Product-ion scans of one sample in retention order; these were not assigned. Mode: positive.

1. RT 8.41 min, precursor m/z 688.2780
466.331:100 239.143:53 256.169:51 467.339:30 238.159:27 468.339:22 256.219:17 221.134:13 240.151:12 144.881:12

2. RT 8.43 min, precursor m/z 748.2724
506.325:100 748.276:51 746.268:29 507.326:26 508.325:9 506.250:6 399.272:6 524.338:5 552.345:5 681.410:5

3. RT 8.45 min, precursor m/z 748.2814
506.323:100 748.277:44 507.326:37 746.268:13 508.324:5 256.170:5 524.324:4 436.284:4 669.364:3 466.327:3

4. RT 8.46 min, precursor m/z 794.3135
506.326:100 507.327:51 792.313:44 794.307:31 508.327:17 524.338:13 382.227:12 256.169:9 301.210:9 492.289:9

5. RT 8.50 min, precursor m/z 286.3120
286.311:100 284.302:12 269.298:11 268.302:11 244.217:9 263.141:9 114.093:8 246.174:7 113.138:7 283.689:7

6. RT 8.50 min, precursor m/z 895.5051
895.497:100 494.565:10 221.080:10 634.466:9 235.122:9 705.189:9 869.247:8 891.402:8 294.128:8 495.576:8

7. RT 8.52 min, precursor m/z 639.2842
639.281:100 561.249:35 562.252:17 551.258:15 505.220:14 326.206:13 637.364:13 261.175:12 607.400:10 612.295:10

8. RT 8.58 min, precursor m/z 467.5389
239.150:100 373.165:90 195.127:84 181.091:82 247.130:79 308.026:79 135.034:77 162.202:77 209.770:77 398.291:77

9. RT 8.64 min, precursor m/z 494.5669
494.565:100 242.288:9 380.893:4 133.091:4 311.332:4 284.174:4 427.484:4 226.187:4 322.770:3 434.018:3

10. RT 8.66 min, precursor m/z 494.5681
494.564:100 270.320:6 379.171:5 288.921:5 107.968:4 192.928:4 107.088:3 181.005:3 220.039:3 385.459:3

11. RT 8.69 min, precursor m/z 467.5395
467.533:100 256.168:27 239.147:26 242.277:23 238.159:19 110.958:16 414.795:16 295.921:16 465.270:15 215.253:13

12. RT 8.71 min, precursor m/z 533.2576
533.253:100 515.241:48 516.248:23 501.229:9 505.259:8 500.220:8 486.201:7 456.240:6 471.250:6 517.259:6

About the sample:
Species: Cyanobacteria
Mass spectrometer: maXis
Method: maXis instrument
Data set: Cyanobacterial collection Plate31
MassIVE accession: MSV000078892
